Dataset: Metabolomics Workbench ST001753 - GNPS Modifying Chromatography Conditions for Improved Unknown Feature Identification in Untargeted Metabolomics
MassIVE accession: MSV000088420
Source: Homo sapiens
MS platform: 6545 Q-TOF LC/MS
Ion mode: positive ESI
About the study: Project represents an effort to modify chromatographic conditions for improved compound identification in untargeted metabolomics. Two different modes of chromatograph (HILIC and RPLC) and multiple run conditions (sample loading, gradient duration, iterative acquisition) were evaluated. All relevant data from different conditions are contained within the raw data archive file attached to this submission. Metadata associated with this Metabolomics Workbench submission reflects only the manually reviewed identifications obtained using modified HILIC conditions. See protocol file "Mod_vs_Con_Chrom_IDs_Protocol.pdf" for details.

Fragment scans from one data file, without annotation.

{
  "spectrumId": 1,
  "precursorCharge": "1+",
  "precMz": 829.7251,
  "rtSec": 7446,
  "x": [163.1484, 184.0735, 241.1905, 261.2223, 317.2498, 399.2849, 499.9310, 538.4337, 551.5026, 552.4998, 565.4192, 573.4843, 574.4889, 811.7057],
  "height": [33, 30, 38, 96, 90, 34, 23, 17, 63, 30, 25, 100, 28, 38]
}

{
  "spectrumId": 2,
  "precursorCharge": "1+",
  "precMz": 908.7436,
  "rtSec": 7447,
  "x": [46.0657, 81.0695, 97.0645, 121.1015, 157.1002, 226.9509, 285.2131, 351.2299, 563.5020, 609.0109, 840.6979, 851.6884, 891.7328, 908.7457],
  "height": [100, 5, 3, 4, 6, 5, 3, 4, 9, 3, 7, 4, 4, 10]
}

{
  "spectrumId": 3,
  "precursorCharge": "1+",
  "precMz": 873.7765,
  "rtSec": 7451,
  "x": [46.0659, 69.0699, 95.0858, 263.2349, 573.4861, 574.4890, 575.5020, 576.5056, 577.5060, 601.5176, 602.5213, 603.5259, 856.7430, 873.7722],
  "height": [29, 4, 5, 6, 40, 86, 45, 95, 5, 45, 100, 6, 18, 67]
}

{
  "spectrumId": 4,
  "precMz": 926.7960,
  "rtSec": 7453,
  "x": [46.0657, 47.0689, 98.0930, 159.0791, 324.9914, 723.8256, 790.5802, 909.7681, 925.0585],
  "height": [100, 6, 4, 3, 4, 2, 1, 4, 1]
}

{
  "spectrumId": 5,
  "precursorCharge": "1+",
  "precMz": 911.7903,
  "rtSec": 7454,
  "x": [46.0662, 80.9492, 123.1161, 270.2269, 283.0159, 301.2132, 356.3311, 430.9160, 621.4753, 657.4973, 709.7911, 895.7333, 896.5729, 911.7875],
  "height": [48, 6, 8, 6, 14, 8, 9, 6, 6, 7, 6, 8, 10, 100]
}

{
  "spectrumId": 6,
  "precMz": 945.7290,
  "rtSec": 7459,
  "x": [40.9615, 74.0965, 90.0905, 116.1081, 117.0682, 217.1924, 529.4360, 599.5017, 601.5209, 649.5220, 877.7261, 878.7242, 929.7538, 945.7330],
  "height": [7, 4, 4, 5, 3, 6, 4, 20, 5, 5, 100, 18, 5, 7]
}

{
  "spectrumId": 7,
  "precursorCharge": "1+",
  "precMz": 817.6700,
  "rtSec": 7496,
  "x": [95.0829, 184.0733, 226.9470, 263.1830, 535.5555, 561.4888, 576.5005, 595.4574, 718.8303, 762.9796, 766.2082, 814.4989, 816.1345, 817.6689],
  "height": [2, 15, 15, 7, 2, 7, 10, 5, 3, 12, 1, 2, 5, 100]
}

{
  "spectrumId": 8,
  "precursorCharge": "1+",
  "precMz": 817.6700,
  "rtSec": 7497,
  "x": [46.0643, 73.0632, 226.9525, 431.0844, 500.3758, 519.5460, 537.4793, 561.4784, 575.6243, 601.3162, 674.1366, 681.0059, 682.8235, 817.6674],
  "height": [10, 3, 3, 6, 2, 3, 1, 3, 1, 1, 4, 2, 1, 100]
}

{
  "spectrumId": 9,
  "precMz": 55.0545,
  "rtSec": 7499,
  "x": [54.9380],
  "height": [100]
}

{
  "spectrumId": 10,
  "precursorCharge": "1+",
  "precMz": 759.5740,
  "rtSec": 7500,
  "x": [165.1619, 184.0722, 184.1234, 185.0741, 186.0700, 205.1579, 216.9133, 531.3669, 605.5515, 708.9651, 759.5671],
  "height": [7, 100, 2, 9, 2, 2, 2, 2, 5, 2, 43]
}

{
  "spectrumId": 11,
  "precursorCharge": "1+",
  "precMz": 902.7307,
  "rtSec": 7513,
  "x": [46.0656, 47.0673, 57.0683, 74.0961, 81.0699, 600.4971, 646.4847, 902.7271],
  "height": [65, 5, 1, 1, 1, 1, 1, 100]
}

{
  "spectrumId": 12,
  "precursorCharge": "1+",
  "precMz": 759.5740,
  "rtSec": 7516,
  "x": [71.0736, 184.0520, 184.0732, 185.0757, 237.1027, 467.0291, 496.3397, 555.8322, 571.6782, 624.7642, 647.1653, 741.6374, 759.5743],
  "height": [1, 2, 100, 10, 1, 5, 2, 2, 1, 2, 2, 4, 54]
}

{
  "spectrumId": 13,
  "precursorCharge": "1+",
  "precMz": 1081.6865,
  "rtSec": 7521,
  "x": [85.0527, 90.9745, 158.9627, 226.9499, 227.2086, 599.4980, 781.6426, 877.7277, 878.7158, 1049.9473, 1049.9790],
  "height": [3, 5, 14, 100, 2, 2, 1, 13, 1, 2, 1]
}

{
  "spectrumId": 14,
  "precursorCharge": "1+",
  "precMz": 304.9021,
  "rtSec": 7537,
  "x": [55.0541, 64.9778, 81.0691, 90.9765, 96.9358, 114.9846, 123.0806, 164.8736, 167.0700, 168.8666, 184.9079, 197.8731, 198.8774, 212.2312],
  "height": [25, 23, 13, 18, 56, 20, 21, 20, 17, 100, 12, 16, 63, 13]
}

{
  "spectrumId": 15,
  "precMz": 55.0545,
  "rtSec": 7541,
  "x": [54.9471],
  "height": [100]
}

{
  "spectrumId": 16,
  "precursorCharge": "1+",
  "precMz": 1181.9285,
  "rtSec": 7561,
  "x": [44.0498, 361.2720, 392.2893, 393.2939, 429.3710, 484.2802, 570.3889, 571.3901, 611.5400, 612.5424, 752.5567, 753.5601, 754.5584, 1181.9232],
  "height": [7, 20, 28, 7, 5, 4, 8, 6, 5, 8, 46, 84, 4, 100]
}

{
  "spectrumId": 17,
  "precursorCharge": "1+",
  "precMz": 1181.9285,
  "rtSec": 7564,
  "x": [145.0978, 165.0880, 361.2738, 362.2730, 392.2908, 393.2909, 570.3884, 571.3944, 611.5289, 612.5357, 752.5555, 753.5591, 765.5717, 1181.9227],
  "height": [5, 8, 27, 18, 32, 10, 4, 5, 7, 6, 61, 99, 4, 100]
}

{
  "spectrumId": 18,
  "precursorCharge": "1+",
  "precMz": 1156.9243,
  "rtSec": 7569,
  "x": [98.8794, 165.0932, 300.8562, 301.0840, 337.2717, 339.2831, 392.2935, 393.2892, 570.3884, 587.5412, 588.5438, 728.5540, 729.5559, 1156.9165],
  "height": [9, 10, 7, 7, 36, 9, 21, 11, 7, 20, 9, 66, 12, 100]
}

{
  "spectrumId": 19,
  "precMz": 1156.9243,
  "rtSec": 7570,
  "x": [47.0684, 109.0999, 142.0249, 307.2934, 337.2727, 390.2741, 392.2875, 570.3955, 587.5314, 728.5568, 729.2801, 729.5602, 770.8478, 1156.9194],
  "height": [5, 9, 5, 6, 17, 10, 12, 5, 9, 100, 5, 11, 5, 73]
}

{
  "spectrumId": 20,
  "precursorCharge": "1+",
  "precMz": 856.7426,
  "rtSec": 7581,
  "x": [121.0991, 261.2183, 318.2505, 573.4839, 574.4891, 576.5061, 578.5150, 599.5012, 600.5050, 601.5090, 652.9365, 838.7353, 839.7383, 856.7463],
  "height": [4, 12, 5, 3, 7, 8, 8, 6, 22, 5, 3, 6, 3, 100]
}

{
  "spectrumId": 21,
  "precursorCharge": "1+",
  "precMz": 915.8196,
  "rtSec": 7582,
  "x": [46.0657, 60.0567, 60.0814, 61.0397, 74.0967, 121.1014, 167.1412, 445.1049, 575.5123, 599.5054, 615.5233, 855.7422, 884.7108, 915.8175],
  "height": [5, 4, 100, 2, 4, 3, 2, 2, 3, 5, 2, 2, 3, 2]
}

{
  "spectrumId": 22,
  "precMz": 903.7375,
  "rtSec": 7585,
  "x": [46.0656, 47.0682, 86.0586, 100.1099, 226.9486, 575.4996, 757.4653, 776.5178, 889.9559, 903.7316],
  "height": [100, 8, 3, 1, 2, 4, 1, 2, 1, 48]
}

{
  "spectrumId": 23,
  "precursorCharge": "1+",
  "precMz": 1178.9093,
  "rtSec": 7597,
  "x": [325.1591, 361.2632, 591.3539, 611.5425, 702.8546, 735.7960, 750.5400, 750.7730, 762.5273, 770.7802, 928.7280, 1014.7656, 1042.7461, 1178.8990],
  "height": [8, 7, 19, 15, 13, 7, 38, 9, 8, 27, 8, 9, 13, 100]
}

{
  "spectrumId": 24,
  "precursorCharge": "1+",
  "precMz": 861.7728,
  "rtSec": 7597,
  "x": [93.0712, 477.2361, 561.4899, 562.4919, 563.4951, 564.5056, 565.5139, 573.4833, 574.4858, 575.5015, 576.5040, 590.5212, 602.5137, 861.7753],
  "height": [13, 14, 26, 100, 32, 62, 16, 11, 11, 12, 17, 46, 16, 45]
}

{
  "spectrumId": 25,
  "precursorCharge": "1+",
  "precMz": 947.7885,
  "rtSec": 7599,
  "x": [109.1023, 117.0682, 191.1777, 205.1865, 234.1900, 271.2348, 285.2211, 339.2924, 540.8838, 601.5198, 625.5189, 626.5251, 879.7333, 947.7878],
  "height": [15, 17, 13, 12, 11, 11, 18, 13, 16, 12, 16, 21, 100, 80]
}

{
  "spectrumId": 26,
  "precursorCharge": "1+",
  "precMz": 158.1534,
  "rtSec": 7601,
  "x": [41.0388, 46.0289, 51.9395, 52.9477, 53.9482, 57.9351, 58.0366, 65.9404, 68.9443, 94.9418, 96.9380, 98.9618, 101.9625, 127.9773],
  "height": [9, 29, 4, 14, 7, 100, 4, 9, 6, 2, 21, 56, 2, 1]
}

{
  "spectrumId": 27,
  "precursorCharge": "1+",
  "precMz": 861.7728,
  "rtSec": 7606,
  "x": [110.1046, 218.9191, 245.2186, 445.3606, 562.4894, 563.5052, 564.5075, 574.4845, 576.5036, 590.5178, 601.5123, 602.5162, 693.5325, 861.7695],
  "height": [11, 12, 10, 10, 100, 19, 30, 11, 44, 45, 9, 14, 11, 34]
}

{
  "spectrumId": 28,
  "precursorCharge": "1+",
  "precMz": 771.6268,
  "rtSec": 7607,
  "x": [64.9783, 100.1117, 184.0763, 263.1482, 301.2182, 370.3490, 386.2304, 669.5585, 669.9939, 670.5648, 673.5229, 679.9167, 703.8103, 771.6254],
  "height": [10, 8, 6, 8, 15, 4, 6, 100, 7, 14, 5, 4, 5, 59]
}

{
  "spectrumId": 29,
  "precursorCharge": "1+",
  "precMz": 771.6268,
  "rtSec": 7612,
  "x": [184.0589, 301.2115, 369.3466, 440.8617, 441.2939, 482.8187, 508.8826, 639.7151, 669.4783, 669.5573, 670.5594, 670.7028, 677.6486, 771.6201],
  "height": [4, 23, 4, 3, 3, 8, 4, 3, 3, 100, 33, 3, 7, 68]
}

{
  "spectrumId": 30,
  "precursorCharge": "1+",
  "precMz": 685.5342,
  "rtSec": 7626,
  "x": [115.0716, 226.9464, 260.2441, 269.1263, 317.2066, 342.0216, 356.0752, 430.0887, 430.9090, 431.0858, 468.1104, 482.2605, 661.8256, 685.5427],
  "height": [13, 39, 34, 16, 31, 22, 43, 30, 27, 34, 26, 25, 19, 100]
}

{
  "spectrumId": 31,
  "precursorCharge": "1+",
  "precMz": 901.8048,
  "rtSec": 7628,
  "x": [46.0655, 47.0694, 520.9449, 598.4783, 599.4903, 626.6111, 629.7310, 833.5893],
  "height": [100, 5, 1, 2, 1, 1, 1, 1]
}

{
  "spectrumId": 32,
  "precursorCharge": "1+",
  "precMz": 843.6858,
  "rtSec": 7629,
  "x": [222.0876, 294.9458, 417.8683, 427.0886, 546.3467, 575.5013, 603.5392, 666.9902, 739.0188, 767.9984, 776.5159, 800.1040, 811.9825, 843.6830],
  "height": [5, 6, 3, 5, 3, 3, 2, 2, 4, 3, 5, 1, 3, 100]
}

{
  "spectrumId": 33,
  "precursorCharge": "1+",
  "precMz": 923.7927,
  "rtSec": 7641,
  "x": [203.1777, 287.2345, 313.2529, 575.5020, 576.5034, 601.5173, 602.5221, 623.5023, 624.5055, 625.5158, 626.5197, 650.5191, 906.7601, 923.7872],
  "height": [9, 16, 11, 13, 21, 30, 62, 9, 17, 14, 31, 17, 35, 100]
}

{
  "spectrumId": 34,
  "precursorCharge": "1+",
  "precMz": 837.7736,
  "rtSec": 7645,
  "x": [184.0711, 216.9211, 288.9184, 320.2502, 395.8356, 430.9192, 524.4621, 566.8911, 577.5116, 578.5062, 588.9448, 723.9235, 770.7867, 837.7695],
  "height": [22, 23, 15, 15, 9, 18, 26, 30, 18, 9, 11, 10, 8, 100]
}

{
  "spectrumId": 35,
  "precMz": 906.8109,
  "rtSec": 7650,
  "x": [85.0626, 100.1123, 101.1149, 239.0608, 287.2325, 498.8932, 524.4658, 549.4899, 566.8893, 574.4737, 606.5375, 650.5217, 843.0314, 888.7488],
  "height": [9, 100, 44, 8, 9, 4, 7, 6, 7, 5, 6, 4, 6, 4]
}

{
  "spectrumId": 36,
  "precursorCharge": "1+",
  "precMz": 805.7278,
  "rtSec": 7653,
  "x": [95.0861, 112.1223, 184.0722, 205.1938, 239.2332, 523.4698, 537.4711, 549.4881, 550.4842, 551.4991, 577.5164, 679.8044, 747.4671, 805.7258],
  "height": [13, 25, 37, 17, 9, 37, 9, 75, 17, 39, 100, 11, 15, 40]
}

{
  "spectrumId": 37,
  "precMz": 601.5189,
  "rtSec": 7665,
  "x": [83.0835, 85.0709, 93.0675, 95.0831, 96.0878, 99.0806, 144.1226, 179.1799, 261.2194, 315.1618, 435.0329, 488.9844, 551.2831, 601.5206],
  "height": [3, 5, 8, 9, 9, 16, 3, 12, 8, 10, 6, 3, 3, 100]
}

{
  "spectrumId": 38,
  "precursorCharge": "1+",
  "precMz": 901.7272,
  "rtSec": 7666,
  "x": [46.0658, 47.0690, 60.0813, 96.0894, 98.0599, 137.1316, 600.5077, 601.5059, 602.5223, 603.5176, 645.4814, 749.5682, 884.7598, 901.7254],
  "height": [100, 13, 4, 3, 2, 3, 3, 4, 2, 2, 4, 2, 3, 91]
}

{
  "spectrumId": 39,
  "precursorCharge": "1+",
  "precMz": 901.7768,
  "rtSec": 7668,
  "x": [46.0661, 47.0689, 60.0819, 83.0842, 131.1600, 261.2206, 493.2088, 573.4868, 601.5101, 602.5173, 603.5212, 604.5247, 834.1608, 884.7629],
  "height": [100, 5, 4, 3, 2, 2, 2, 3, 2, 3, 6, 3, 1, 3]
}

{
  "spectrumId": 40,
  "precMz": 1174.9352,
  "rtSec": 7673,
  "x": [69.0681, 270.9771, 322.8796, 605.3082, 605.5450, 606.5593, 686.5779, 746.5691, 766.7468, 886.7914, 903.6519, 959.6967, 1039.4674, 1174.9281],
  "height": [11, 10, 9, 4, 100, 9, 7, 82, 4, 4, 5, 4, 4, 73]
}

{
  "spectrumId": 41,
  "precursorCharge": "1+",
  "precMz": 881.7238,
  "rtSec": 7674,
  "x": [74.0964, 75.0988, 111.1141, 201.0872, 215.9245, 317.2529, 343.3058, 409.3398, 600.4965, 603.5223, 729.6006, 742.5948, 863.7468, 881.7173],
  "height": [32, 10, 7, 11, 7, 4, 3, 3, 4, 6, 6, 5, 3, 100]
}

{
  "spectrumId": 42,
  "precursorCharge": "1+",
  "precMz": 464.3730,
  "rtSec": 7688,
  "x": [46.0662, 64.9775, 74.0941, 177.1101, 226.8708, 295.8158, 340.8465, 353.0092, 353.3198, 367.7904, 383.8278, 399.8291, 413.8246, 419.1820],
  "height": [100, 10, 4, 4, 4, 12, 4, 5, 3, 4, 3, 15, 4, 3]
}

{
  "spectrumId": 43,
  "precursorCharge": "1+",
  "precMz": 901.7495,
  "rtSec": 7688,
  "x": [46.0657, 47.0683, 113.0937, 150.9970, 573.4810, 599.5005, 600.5058, 601.5100, 602.5185, 603.5222, 604.5269, 623.4980, 645.4839, 884.7636],
  "height": [100, 4, 5, 5, 9, 5, 22, 16, 39, 47, 34, 5, 11, 23]
}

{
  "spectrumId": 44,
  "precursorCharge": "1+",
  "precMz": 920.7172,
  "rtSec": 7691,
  "x": [81.0566, 116.1042, 336.9179, 478.3813, 599.4852, 601.5244, 607.5551, 619.5069, 649.0279, 728.3359, 806.9459, 814.3325, 903.5825, 920.7170],
  "height": [5, 4, 2, 2, 2, 2, 2, 2, 3, 2, 1, 3, 2, 100]
}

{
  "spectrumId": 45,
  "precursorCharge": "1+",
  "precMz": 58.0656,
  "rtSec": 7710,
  "x": [42.0341, 43.0425, 56.0499, 58.0659],
  "height": [100, 52, 20, 97]
}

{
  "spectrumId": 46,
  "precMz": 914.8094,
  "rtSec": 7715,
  "x": [60.0564, 60.0809, 262.2424, 263.2521, 264.2683, 439.8599, 616.4915, 659.2765, 804.7809, 813.0059, 852.8242, 896.8123, 896.8699, 914.8046],
  "height": [17, 26, 13, 9, 15, 12, 15, 9, 6, 15, 7, 5, 55, 100]
}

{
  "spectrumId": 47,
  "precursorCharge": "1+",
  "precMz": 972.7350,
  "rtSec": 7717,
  "x": [60.0811, 90.0908, 91.0572, 97.1007, 107.0832, 130.1588, 189.1568, 313.2462, 651.5340, 860.5081, 903.7253, 904.6520, 904.7396, 905.7441],
  "height": [3, 8, 3, 4, 2, 2, 2, 5, 2, 2, 3, 3, 100, 14]
}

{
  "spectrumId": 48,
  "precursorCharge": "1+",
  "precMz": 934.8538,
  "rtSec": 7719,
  "x": [215.1774, 226.9497, 269.2184, 311.2285, 382.2139, 589.5151, 629.1061, 647.4995, 653.5454, 810.7339, 866.7216, 917.7723, 932.0613, 934.8537],
  "height": [7, 4, 3, 2, 2, 10, 2, 4, 2, 2, 8, 3, 3, 100]
}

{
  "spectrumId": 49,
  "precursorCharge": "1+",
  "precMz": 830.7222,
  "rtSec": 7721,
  "x": [69.0690, 165.0931, 228.0811, 239.1001, 417.3723, 490.8303, 558.8865, 565.4194, 566.4249, 581.4803, 601.5027, 603.5468, 694.8854, 830.7143],
  "height": [6, 4, 11, 7, 4, 3, 5, 9, 11, 2, 8, 3, 6, 100]
}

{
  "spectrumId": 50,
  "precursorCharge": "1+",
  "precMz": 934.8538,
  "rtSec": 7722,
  "x": [57.0663, 74.0963, 147.1138, 578.5172, 589.5164, 622.2116, 635.5642, 637.5195, 808.5855, 810.5921, 866.7388, 867.7386, 917.7592, 934.8554],
  "height": [2, 5, 2, 6, 18, 3, 3, 2, 3, 5, 3, 3, 2, 100]
}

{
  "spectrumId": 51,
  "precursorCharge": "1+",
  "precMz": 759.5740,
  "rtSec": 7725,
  "x": [64.9777, 84.0868, 86.0984, 88.9568, 184.0309, 184.0722, 184.1279, 185.0735, 226.9474, 759.5728],
  "height": [6, 3, 4, 1, 3, 100, 1, 15, 2, 66]
}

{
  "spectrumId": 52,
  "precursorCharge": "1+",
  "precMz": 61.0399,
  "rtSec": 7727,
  "x": [44.0140, 44.0502, 44.1257, 46.0596],
  "height": [100, 38, 3, 14]
}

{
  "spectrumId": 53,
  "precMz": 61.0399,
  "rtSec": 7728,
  "x": [44.0151, 44.0505, 45.0452, 61.0401],
  "height": [48, 100, 37, 70]
}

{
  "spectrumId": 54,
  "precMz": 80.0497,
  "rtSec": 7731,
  "x": [53.0395, 80.0498],
  "height": [31, 100]
}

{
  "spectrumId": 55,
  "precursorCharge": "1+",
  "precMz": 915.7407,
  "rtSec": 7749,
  "x": [60.0818, 158.9606, 226.9483, 507.7265, 508.8549, 539.6689, 595.5015, 605.5463, 615.6116, 618.6027, 645.4737, 780.5537, 897.8739, 915.7399],
  "height": [3, 4, 4, 4, 4, 3, 4, 11, 4, 2, 4, 3, 4, 100]
}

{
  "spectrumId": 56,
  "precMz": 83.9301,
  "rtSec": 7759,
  "x": [51.9393, 54.9372, 55.0557, 56.0575, 56.0848],
  "height": [51, 66, 67, 100, 5]
}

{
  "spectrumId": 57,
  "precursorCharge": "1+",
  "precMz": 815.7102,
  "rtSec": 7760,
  "x": [184.0735, 185.0762, 399.1299, 407.8860, 429.0794, 538.4784, 556.9167, 573.4832, 630.5381, 669.5626, 769.8234, 815.7068],
  "height": [20, 3, 2, 1, 1, 2, 1, 2, 1, 1, 2, 100]
}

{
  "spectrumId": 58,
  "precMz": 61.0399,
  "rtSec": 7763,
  "x": [41.0382, 43.0192, 44.0140, 44.0505, 45.0535, 45.0755],
  "height": [44, 17, 32, 100, 40, 2]
}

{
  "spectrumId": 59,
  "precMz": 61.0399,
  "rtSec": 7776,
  "x": [44.0140, 45.0556, 46.0612],
  "height": [100, 86, 15]
}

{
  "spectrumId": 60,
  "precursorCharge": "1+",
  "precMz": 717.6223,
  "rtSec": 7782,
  "x": [97.0971, 121.0985, 135.1170, 189.1620, 215.1805, 218.1978, 293.2141, 349.2129, 367.3316, 369.3522, 370.3525, 371.3596, 372.3622, 717.6138],
  "height": [8, 10, 22, 9, 9, 9, 7, 7, 13, 100, 32, 36, 12, 28]
}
